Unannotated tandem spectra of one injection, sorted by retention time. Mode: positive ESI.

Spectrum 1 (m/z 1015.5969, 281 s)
DOMINANT, above 50% of base peak	462.264 / 464.282
MAJOR, 20-50%	463.270 / 465.281 / 480.279
MINOR, 5-20%	337.255 / 466.279 / 481.280 / 482.289 / 483.299 / 486.263 / 498.287 / 499.301 / 504.278 / 505.272 / 516.298 / 522.285 / 523.294

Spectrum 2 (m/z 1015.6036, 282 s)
DOMINANT, above 50% of base peak	462.265 / 464.283
MAJOR, 20-50%	463.268 / 465.285 / 480.276 / 498.288 / 522.288
MINOR, 5-20%	337.249 / 338.258 / 466.280 / 481.279 / 482.291 / 483.296 / 486.264 / 499.299 / 504.275 / 516.302 / 523.293

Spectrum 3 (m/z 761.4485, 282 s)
DOMINANT, above 50% of base peak	464.283
MAJOR, 20-50%	465.285 / 522.288
MINOR, 5-20%	184.076 / 208.065 / 462.272 / 463.267 / 466.282 / 480.281 / 482.291 / 486.263 / 504.277 / 505.279 / 523.293 / 524.282
TRACE, below 5%	148.007 / 339.255 / 479.226

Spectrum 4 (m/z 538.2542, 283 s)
DOMINANT, above 50% of base peak	538.250
MAJOR, 20-50%	148.001 / 184.075
MINOR, 5-20%	277.183 / 295.190 / 351.223 / 395.251 / 413.269 / 461.330 / 484.251 / 502.233 / 503.244 / 520.173 / 520.239 / 521.252
TRACE, below 5%	149.008 / 185.079 / 277.163

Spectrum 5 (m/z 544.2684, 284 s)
DOMINANT, above 50% of base peak	544.268
MINOR, 5-20%	126.024 / 159.118 / 184.072 / 187.147 / 199.150 / 213.167 / 227.177 / 234.077 / 236.095 / 253.193 / 461.320 / 462.331 / 490.284 / 491.298 / 526.248 / 542.257
TRACE, below 5%	254.205

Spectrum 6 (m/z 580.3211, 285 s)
DOMINANT, above 50% of base peak	184.074
MAJOR, 20-50%	104.108
MINOR, 5-20%	185.077 / 538.242 / 577.276 / 580.327
TRACE, below 5%	124.999 / 137.062 / 142.938 / 148.003 / 258.110 / 277.181 / 524.281 / 534.275 / 556.270 / 562.307 / 578.283 / 578.340

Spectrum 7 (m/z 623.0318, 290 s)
DOMINANT, above 50% of base peak	540.005 / 623.031
MAJOR, 20-50%	393.970 / 455.989 / 475.992 / 477.988 / 558.016
MINOR, 5-20%	287.950 / 289.941 / 329.959 / 331.952 / 351.958 / 353.957 / 413.980 / 415.973 / 457.983 / 541.008
TRACE, below 5%	478.993

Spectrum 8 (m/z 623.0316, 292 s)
DOMINANT, above 50% of base peak	540.005 / 623.033
MAJOR, 20-50%	393.970 / 475.994 / 477.989 / 558.018
MINOR, 5-20%	269.935 / 289.945 / 331.954 / 351.961 / 373.962 / 413.971 / 415.971 / 455.985 / 541.009
TRACE, below 5%	353.958 / 457.977 / 478.998

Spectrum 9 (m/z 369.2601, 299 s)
DOMINANT, above 50% of base peak	369.260
MAJOR, 20-50%	367.209
MINOR, 5-20%	296.055 / 355.260
TRACE, below 5%	109.102 / 121.065 / 145.107 / 176.088 / 184.077 / 198.129 / 209.140 / 213.167 / 227.178 / 239.178 / 254.188 / 273.188 / 296.024 / 335.208

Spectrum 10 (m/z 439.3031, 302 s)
DOMINANT, above 50% of base peak	367.261
MAJOR, 20-50%	385.265
MINOR, 5-20%	147.116 / 159.119 / 183.116 / 199.146 / 209.135 / 239.128 / 245.155 / 253.154 / 253.194 / 255.213 / 257.154 / 259.165 / 335.230 / 353.238 / 355.267 / 368.264

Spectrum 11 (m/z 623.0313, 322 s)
DOMINANT, above 50% of base peak	540.006 / 623.032
MAJOR, 20-50%	475.994 / 477.987 / 558.016
MINOR, 5-20%	184.075 / 289.944 / 291.941 / 329.959 / 331.951 / 351.963 / 353.952 / 393.971 / 413.977 / 415.969 / 455.986 / 457.981 / 541.004

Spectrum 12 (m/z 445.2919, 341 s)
DOMINANT, above 50% of base peak	445.289
MINOR, 5-20%	137.046 / 184.072 / 443.282
TRACE, below 5%	135.120 / 136.063 / 157.109 / 159.120 / 171.119 / 173.139 / 199.149 / 231.133 / 249.096 / 275.099 / 409.252 / 409.288 / 411.261 / 428.327

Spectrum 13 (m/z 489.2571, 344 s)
DOMINANT, above 50% of base peak	453.279
MINOR, 5-20%	184.076 / 454.284 / 455.279 / 487.321 / 489.256
TRACE, below 5%	133.100 / 134.084 / 213.091 / 215.127 / 259.114 / 261.132 / 268.136 / 397.283 / 447.303 / 486.251 / 487.220 / 487.255

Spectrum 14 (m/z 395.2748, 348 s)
DOMINANT, above 50% of base peak	395.273
MINOR, 5-20%	105.071 / 107.075 / 143.086 / 145.089 / 159.124 / 169.101 / 183.111 / 184.071 / 197.133 / 225.161 / 252.187 / 255.203 / 257.146 / 313.209 / 393.232
TRACE, below 5%	323.237 / 379.265

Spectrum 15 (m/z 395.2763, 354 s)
DOMINANT, above 50% of base peak	395.274
TRACE, below 5%	119.050 / 121.104 / 133.100 / 169.095 / 171.108 / 184.071 / 191.071 / 205.209 / 209.097 / 213.166 / 214.146 / 225.165 / 277.175 / 283.164 / 380.208 / 393.192 / 393.272

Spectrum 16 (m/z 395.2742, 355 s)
DOMINANT, above 50% of base peak	395.278
MINOR, 5-20%	184.070 / 393.219 / 393.258
TRACE, below 5%	109.104 / 121.079 / 131.081 / 145.104 / 169.082 / 175.142 / 183.117 / 187.139 / 188.157 / 197.135 / 211.149 / 220.097 / 335.210 / 377.283

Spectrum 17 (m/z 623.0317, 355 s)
DOMINANT, above 50% of base peak	540.007 / 623.032
MAJOR, 20-50%	184.073 / 393.969 / 455.984 / 475.996 / 477.992 / 558.022
MINOR, 5-20%	287.952 / 289.943 / 329.954 / 331.948 / 351.956 / 353.951 / 413.971 / 415.973 / 457.977 / 541.012

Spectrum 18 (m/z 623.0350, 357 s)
DOMINANT, above 50% of base peak	540.006 / 623.031
MAJOR, 20-50%	184.075 / 393.968 / 455.988 / 475.995 / 477.993 / 558.013
MINOR, 5-20%	274.929 / 287.949 / 289.944 / 331.955 / 351.959 / 373.968 / 413.974 / 415.975 / 541.005 / 559.021

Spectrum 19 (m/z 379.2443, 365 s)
DOMINANT, above 50% of base peak	379.245
MINOR, 5-20%	109.108 / 119.090 / 147.112 / 157.060 / 173.143 / 184.074 / 185.072 / 280.094 / 287.082 / 309.188 / 311.183 / 322.150 / 349.304 / 361.233 / 362.201 / 362.255 / 377.309

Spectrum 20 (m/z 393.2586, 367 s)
DOMINANT, above 50% of base peak	393.261
MINOR, 5-20%	108.087 / 159.117 / 161.132 / 173.121 / 184.072 / 197.119 / 201.159 / 254.204 / 275.209 / 307.243 / 353.154 / 391.251
TRACE, below 5%	97.068 / 160.120 / 255.999 / 308.206 / 349.228

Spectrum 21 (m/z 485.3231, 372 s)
DOMINANT, above 50% of base peak	485.324
MAJOR, 20-50%	184.076
MINOR, 5-20%	99.041 / 104.107 / 113.020 / 121.099 / 127.014 / 135.081 / 140.068 / 217.202 / 247.038 / 266.106 / 327.200 / 425.147 / 449.316 / 482.286 / 483.267 / 483.319

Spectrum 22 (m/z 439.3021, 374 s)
DOMINANT, above 50% of base peak	439.299
MINOR, 5-20%	184.073
TRACE, below 5%	123.115 / 133.106 / 145.105 / 149.095 / 160.073 / 161.135 / 175.145 / 185.082 / 195.126 / 205.167 / 213.165 / 273.183 / 423.365 / 437.201 / 437.245 / 437.295

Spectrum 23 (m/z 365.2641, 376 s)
DOMINANT, above 50% of base peak	365.262
MINOR, 5-20%	125.000 / 171.120 / 184.077 / 187.155 / 264.266 / 334.304 / 335.335 / 346.234 / 363.248
TRACE, below 5%	106.072 / 133.096 / 173.100 / 177.122 / 177.160 / 185.144 / 200.134 / 255.101

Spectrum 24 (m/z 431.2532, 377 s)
DOMINANT, above 50% of base peak	395.276
MINOR, 5-20%	157.104 / 184.073 / 214.165 / 337.205 / 396.283
TRACE, below 5%	95.090 / 105.072 / 111.086 / 147.119 / 183.109 / 187.143 / 197.128 / 199.139 / 213.164 / 394.262 / 395.177 / 429.205

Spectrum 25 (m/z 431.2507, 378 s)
DOMINANT, above 50% of base peak	395.274
MINOR, 5-20%	145.096 / 147.116 / 173.126 / 183.119 / 184.075 / 243.158 / 396.253 / 396.286
TRACE, below 5%	137.052 / 159.110 / 197.131 / 213.122 / 236.120 / 265.175 / 269.129 / 311.236 / 312.293

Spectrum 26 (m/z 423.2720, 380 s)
DOMINANT, above 50% of base peak	423.268
MINOR, 5-20%	95.082 / 184.080 / 421.269
TRACE, below 5%	105.064 / 122.112 / 147.080 / 160.117 / 175.073 / 188.116 / 195.115 / 205.196 / 208.187 / 279.168 / 283.195 / 289.150 / 366.313 / 371.208

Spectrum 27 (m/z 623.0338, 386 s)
DOMINANT, above 50% of base peak	184.073 / 540.005 / 623.033
MAJOR, 20-50%	477.988 / 558.018
MINOR, 5-20%	331.952 / 351.958 / 393.971 / 413.976 / 415.970 / 455.984 / 475.996 / 541.012
TRACE, below 5%	125.995 / 353.955 / 373.967 / 457.992 / 478.984

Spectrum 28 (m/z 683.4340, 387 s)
DOMINANT, above 50% of base peak	683.432
MAJOR, 20-50%	351.251 / 353.266
MINOR, 5-20%	184.070 / 352.254 / 354.263
TRACE, below 5%	147.999 / 185.076 / 223.123 / 319.231 / 349.230 / 351.153 / 353.179 / 355.196 / 363.206 / 365.261 / 681.340 / 681.443

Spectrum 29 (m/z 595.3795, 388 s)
DOMINANT, above 50% of base peak	595.380
MAJOR, 20-50%	184.073
TRACE, below 5%	96.077 / 110.095 / 125.002 / 126.018 / 140.060 / 141.091 / 185.080 / 243.117 / 296.141 / 308.228 / 421.368 / 455.312 / 469.230 / 509.272 / 593.323 / 593.377

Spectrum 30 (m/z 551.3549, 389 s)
DOMINANT, above 50% of base peak	551.354
MAJOR, 20-50%	184.073
TRACE, below 5%	104.108 / 125.003 / 127.034 / 171.063 / 185.077 / 188.059 / 199.094 / 216.092 / 258.097 / 287.150 / 367.313 / 379.231 / 425.212 / 452.211 / 465.232 / 549.345

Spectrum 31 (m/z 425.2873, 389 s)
DOMINANT, above 50% of base peak	423.269 / 425.284
MINOR, 5-20%	184.071 / 367.298
TRACE, below 5%	98.986 / 117.057 / 122.097 / 131.085 / 133.103 / 145.085 / 173.134 / 187.159 / 211.145 / 285.161 / 335.250 / 372.210 / 391.251 / 423.333

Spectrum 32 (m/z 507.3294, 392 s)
DOMINANT, above 50% of base peak	507.331
MAJOR, 20-50%	184.076
MINOR, 5-20%	104.108 / 125.000
TRACE, below 5%	123.120 / 131.087 / 184.038 / 187.096 / 232.088 / 351.234 / 367.318 / 372.168 / 395.185 / 421.215 / 473.310 / 504.349 / 505.274 / 505.333

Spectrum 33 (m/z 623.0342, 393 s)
DOMINANT, above 50% of base peak	540.007 / 623.034
MAJOR, 20-50%	184.075 / 393.973 / 455.988 / 475.993 / 477.987 / 558.016
MINOR, 5-20%	287.950 / 289.939 / 311.952 / 331.955 / 351.962 / 353.956 / 411.973 / 413.974 / 415.967 / 541.015

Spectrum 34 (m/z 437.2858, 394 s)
DOMINANT, above 50% of base peak	437.289
MINOR, 5-20%	184.076 / 434.239 / 435.216 / 435.285
TRACE, below 5%	95.090 / 140.983 / 145.097 / 148.126 / 215.144 / 223.124 / 227.178 / 239.142 / 245.153 / 248.197 / 343.198 / 419.259 / 434.288

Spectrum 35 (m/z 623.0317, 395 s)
DOMINANT, above 50% of base peak	540.008 / 623.035
MAJOR, 20-50%	184.074 / 393.973 / 455.987 / 477.990 / 558.013
MINOR, 5-20%	287.943 / 289.938 / 290.925 / 331.956 / 351.956 / 413.982 / 415.974 / 457.980 / 475.995 / 478.979 / 541.013

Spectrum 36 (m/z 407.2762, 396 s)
DOMINANT, above 50% of base peak	407.275
MAJOR, 20-50%	184.070
MINOR, 5-20%	105.068 / 111.038 / 121.103 / 129.095 / 145.099 / 159.109 / 177.082 / 188.138 / 252.184 / 264.274 / 280.110 / 295.194 / 347.250 / 363.220 / 389.247 / 405.215

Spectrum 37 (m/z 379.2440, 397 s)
DOMINANT, above 50% of base peak	379.247
MINOR, 5-20%	96.093 / 105.071 / 105.998 / 109.103 / 111.083 / 184.074 / 212.113 / 264.265 / 282.285 / 303.262 / 331.251 / 343.226 / 345.310 / 363.195 / 376.305 / 376.335 / 377.240

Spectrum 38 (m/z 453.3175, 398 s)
DOMINANT, above 50% of base peak	453.315
MAJOR, 20-50%	184.073
MINOR, 5-20%	100.037 / 105.072 / 109.108 / 142.959 / 149.133 / 161.128 / 171.122 / 213.160 / 229.156 / 279.138 / 315.126 / 345.120 / 371.291 / 437.194 / 451.270 / 451.330

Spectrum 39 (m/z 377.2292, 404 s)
DOMINANT, above 50% of base peak	377.229
TRACE, below 5%	95.088 / 109.106 / 126.018 / 150.098 / 151.113 / 162.139 / 171.094 / 173.118 / 175.150 / 184.063 / 218.157 / 267.114 / 275.187 / 276.176 / 293.190 / 375.202 / 375.308

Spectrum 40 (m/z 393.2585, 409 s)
DOMINANT, above 50% of base peak	393.262
MINOR, 5-20%	184.072 / 264.268
TRACE, below 5%	123.117 / 124.956 / 147.084 / 155.011 / 178.974 / 179.133 / 184.011 / 185.067 / 237.114 / 267.192 / 331.206 / 347.246 / 349.208 / 391.258

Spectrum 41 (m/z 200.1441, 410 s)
DOMINANT, above 50% of base peak	170.100 / 200.143
MAJOR, 20-50%	171.093 / 171.107
MINOR, 5-20%	134.057 / 143.077 / 157.092 / 169.095 / 172.107 / 175.067 / 185.127
TRACE, below 5%	168.061

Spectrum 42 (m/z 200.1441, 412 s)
DOMINANT, above 50% of base peak	200.144
MAJOR, 20-50%	170.098 / 171.106
MINOR, 5-20%	143.072 / 157.091 / 158.101 / 172.105
TRACE, below 5%	125.066 / 167.078 / 175.059 / 184.103

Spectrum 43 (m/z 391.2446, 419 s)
DOMINANT, above 50% of base peak	391.248
MAJOR, 20-50%	184.073
MINOR, 5-20%	119.083 / 125.006 / 264.269
TRACE, below 5%	109.101 / 147.116 / 167.040 / 218.050 / 275.962 / 303.190 / 337.264 / 345.213 / 357.257

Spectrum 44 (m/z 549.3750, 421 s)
DOMINANT, above 50% of base peak	549.376
MINOR, 5-20%	127.037 / 155.069 / 171.062 / 184.078
TRACE, below 5%	111.044 / 112.051 / 113.061 / 188.068 / 215.088 / 232.061 / 232.090 / 243.119 / 245.108 / 259.118 / 262.102 / 493.305 / 547.385

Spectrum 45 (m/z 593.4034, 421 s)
DOMINANT, above 50% of base peak	184.074 / 593.399
MINOR, 5-20%	98.987 / 127.036 / 155.070 / 171.065 / 287.148 / 335.261 / 591.371
TRACE, below 5%	111.040 / 127.017 / 155.031 / 177.171 / 199.090 / 215.088 / 281.165 / 303.138 / 415.314

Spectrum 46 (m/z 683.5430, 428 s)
DOMINANT, above 50% of base peak	184.072 / 353.265
MAJOR, 20-50%	681.451
MINOR, 5-20%	135.115 / 185.075 / 186.078 / 313.281 / 331.228 / 349.268 / 354.273 / 365.260 / 680.437 / 681.398
TRACE, below 5%	247.094 / 321.246 / 333.211 / 366.264 / 663.467

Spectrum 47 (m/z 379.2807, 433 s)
DOMINANT, above 50% of base peak	379.279
MINOR, 5-20%	131.088 / 163.152 / 184.072 / 185.137 / 339.226 / 346.251 / 357.204 / 357.241 / 377.265
TRACE, below 5%	148.121 / 149.028 / 165.170 / 167.034 / 184.046 / 185.074 / 199.093 / 340.243

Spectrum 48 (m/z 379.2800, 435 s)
DOMINANT, above 50% of base peak	379.284
MINOR, 5-20%	107.083 / 123.109 / 147.117 / 167.972 / 181.085 / 183.103 / 184.072 / 197.067 / 221.201 / 298.230 / 316.790 / 339.228 / 377.264

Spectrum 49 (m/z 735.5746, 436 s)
DOMINANT, above 50% of base peak	184.073 / 379.280
MINOR, 5-20%	185.077 / 380.284
TRACE, below 5%	186.078 / 333.210 / 333.245 / 366.266 / 376.315 / 377.265 / 378.249 / 378.283 / 381.282 / 406.265 / 407.289 / 423.286 / 732.489 / 733.415

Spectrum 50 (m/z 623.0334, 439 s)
DOMINANT, above 50% of base peak	540.003 / 623.030
MAJOR, 20-50%	393.972 / 455.984 / 475.991 / 477.989 / 558.020
MINOR, 5-20%	184.073 / 289.939 / 331.949 / 351.960 / 373.961 / 413.976 / 415.976 / 416.960 / 457.980 / 541.019 / 621.383

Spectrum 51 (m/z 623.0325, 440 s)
DOMINANT, above 50% of base peak	540.006 / 623.033
MAJOR, 20-50%	393.969 / 415.974 / 455.984 / 475.993 / 477.992 / 558.021
MINOR, 5-20%	125.991 / 184.076 / 287.945 / 289.944 / 292.922 / 331.951 / 351.960 / 413.973 / 541.010 / 620.421

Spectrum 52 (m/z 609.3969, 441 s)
DOMINANT, above 50% of base peak	184.072 / 609.390
MINOR, 5-20%	124.999 / 171.116 / 200.952 / 225.092 / 277.220 / 351.251 / 393.267 / 394.272 / 407.272 / 607.433
TRACE, below 5%	132.086 / 176.106 / 184.024 / 259.147 / 393.209 / 565.415

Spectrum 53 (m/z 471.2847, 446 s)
DOMINANT, above 50% of base peak	435.302
MINOR, 5-20%	107.081 / 135.117 / 137.096 / 143.066 / 175.108 / 184.072 / 200.954 / 205.145 / 217.109 / 389.174 / 394.232 / 401.250 / 435.186 / 436.269 / 436.319 / 453.335 / 469.321

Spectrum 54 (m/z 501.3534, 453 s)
DOMINANT, above 50% of base peak	501.353
TRACE, below 5%	113.063 / 140.072 / 143.056 / 149.050 / 159.109 / 160.035 / 173.137 / 184.069 / 185.068 / 209.150 / 261.125 / 363.274 / 457.342 / 498.328 / 498.404 / 499.326 / 499.366

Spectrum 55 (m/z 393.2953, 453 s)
DOMINANT, above 50% of base peak	393.295
MINOR, 5-20%	123.119 / 184.073 / 264.261 / 327.224 / 391.286
TRACE, below 5%	95.069 / 95.090 / 165.090 / 180.078 / 185.073 / 186.069 / 208.176 / 220.076

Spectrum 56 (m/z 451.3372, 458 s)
DOMINANT, above 50% of base peak	451.331
MINOR, 5-20%	184.073 / 381.276 / 449.322
TRACE, below 5%	109.098 / 140.070 / 145.111 / 178.073 / 201.027 / 215.120 / 237.162 / 291.251 / 329.238 / 330.250 / 373.127 / 382.301 / 448.379 / 449.278

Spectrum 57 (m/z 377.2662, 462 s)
DOMINANT, above 50% of base peak	377.262
MINOR, 5-20%	95.090 / 159.123 / 184.075 / 375.286
TRACE, below 5%	159.073 / 201.098 / 330.240

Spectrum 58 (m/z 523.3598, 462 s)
DOMINANT, above 50% of base peak	523.359
MAJOR, 20-50%	184.074 / 521.343 / 521.374
MINOR, 5-20%	95.079 / 104.107 / 183.073 / 199.134 / 209.057 / 211.068 / 245.146 / 266.267 / 271.131 / 305.215 / 313.277 / 339.293 / 341.300 / 520.348

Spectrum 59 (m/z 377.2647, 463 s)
DOMINANT, above 50% of base peak	377.262
MINOR, 5-20%	133.104 / 184.067 / 375.240
TRACE, below 5%	109.080 / 137.098 / 145.099 / 163.107 / 181.156 / 223.113

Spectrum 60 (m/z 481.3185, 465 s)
DOMINANT, above 50% of base peak	184.070 / 439.322 / 465.215 / 479.335 / 479.375
MAJOR, 20-50%	108.091 / 121.104 / 169.054 / 184.095 / 228.200 / 256.264 / 411.325 / 440.326 / 478.338

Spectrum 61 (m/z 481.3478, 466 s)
DOMINANT, above 50% of base peak	481.355
MINOR, 5-20%	104.113 / 107.085 / 133.101 / 140.066 / 149.124 / 159.102 / 163.097 / 184.071 / 227.180 / 277.157 / 313.267 / 441.332 / 479.311 / 479.360

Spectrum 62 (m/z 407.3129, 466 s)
DOMINANT, above 50% of base peak	184.074 / 407.311
MAJOR, 20-50%	264.265
MINOR, 5-20%	119.088 / 125.002 / 135.123 / 161.095 / 185.078 / 262.164 / 264.221 / 265.223 / 275.224 / 405.182 / 405.349

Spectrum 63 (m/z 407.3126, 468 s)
DOMINANT, above 50% of base peak	407.309
MINOR, 5-20%	184.072 / 264.265
TRACE, below 5%	135.110 / 159.112 / 177.086 / 186.080 / 248.252 / 275.200 / 311.274 / 405.279

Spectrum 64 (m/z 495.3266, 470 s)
DOMINANT, above 50% of base peak	495.330
MAJOR, 20-50%	183.062 / 184.073 / 493.357
MINOR, 5-20%	126.025 / 185.084 / 313.280 / 453.333 / 493.321
TRACE, below 5%	124.109 / 149.106 / 158.124 / 179.135 / 308.159 / 318.252 / 427.325 / 451.320 / 480.210

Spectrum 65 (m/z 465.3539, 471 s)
DOMINANT, above 50% of base peak	465.358
MINOR, 5-20%	137.084 / 163.110 / 169.054 / 171.112 / 173.124 / 203.142 / 207.091 / 403.333 / 425.334 / 463.232 / 463.292 / 463.331

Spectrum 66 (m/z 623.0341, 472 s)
DOMINANT, above 50% of base peak	540.004 / 623.036
MAJOR, 20-50%	393.965 / 455.988 / 475.986 / 477.992 / 558.009
MINOR, 5-20%	125.990 / 204.974 / 289.944 / 290.925 / 331.954 / 351.957 / 413.972 / 415.964 / 541.014 / 620.409 / 621.392

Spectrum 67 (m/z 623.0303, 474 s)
DOMINANT, above 50% of base peak	540.004 / 623.028
MAJOR, 20-50%	477.982 / 558.012
MINOR, 5-20%	289.938 / 311.947 / 331.957 / 351.960 / 393.975 / 413.982 / 415.977 / 455.981 / 457.984 / 475.995 / 478.987 / 539.910 / 541.009 / 621.421

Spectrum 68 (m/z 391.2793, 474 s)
DOMINANT, above 50% of base peak	391.278
MINOR, 5-20%	125.002 / 184.075
TRACE, below 5%	143.011 / 157.108 / 184.880 / 264.280 / 389.276

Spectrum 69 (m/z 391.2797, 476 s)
DOMINANT, above 50% of base peak	184.077
MAJOR, 20-50%	125.000 / 264.265
MINOR, 5-20%	96.095 / 109.102 / 147.121 / 277.114 / 327.181

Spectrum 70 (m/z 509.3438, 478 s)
DOMINANT, above 50% of base peak	509.341
MINOR, 5-20%	197.080 / 313.235 / 507.341
TRACE, below 5%	131.124 / 184.070 / 195.093 / 197.043 / 198.084 / 200.141 / 231.041 / 256.259 / 282.248 / 282.282 / 283.252 / 313.283 / 419.336 / 468.323

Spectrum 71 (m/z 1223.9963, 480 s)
DOMINANT, above 50% of base peak	423.320
MAJOR, 20-50%	424.323 / 441.331
MINOR, 5-20%	442.335 / 464.347
TRACE, below 5%	425.327 / 443.338 / 465.355 / 823.652 / 824.656

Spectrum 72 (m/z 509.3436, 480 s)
DOMINANT, above 50% of base peak	507.353 / 509.340
MAJOR, 20-50%	197.081 / 467.344
MINOR, 5-20%	95.089 / 135.081 / 153.106 / 184.078 / 195.072 / 195.100 / 200.141 / 225.113 / 256.259 / 269.310 / 283.249 / 283.269 / 313.280 / 468.362

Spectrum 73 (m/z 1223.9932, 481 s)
DOMINANT, above 50% of base peak	423.320
MAJOR, 20-50%	424.326 / 441.331
MINOR, 5-20%	442.333 / 464.350
TRACE, below 5%	184.076 / 423.483 / 425.332 / 442.272 / 443.344 / 465.328 / 465.353 / 823.656 / 824.655

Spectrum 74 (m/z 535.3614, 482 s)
DOMINANT, above 50% of base peak	535.360
MINOR, 5-20%	197.080 / 339.282 / 533.369
TRACE, below 5%	135.107 / 145.096 / 148.004 / 195.099 / 197.051 / 198.087 / 225.115 / 238.140 / 264.260 / 282.280 / 285.022 / 329.249 / 532.315 / 533.320

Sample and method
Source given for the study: animalia
Acquired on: maXis
Preparation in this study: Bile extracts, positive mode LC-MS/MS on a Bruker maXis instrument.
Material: bile
Method: positive mode LC-MS/MS, maXis
Data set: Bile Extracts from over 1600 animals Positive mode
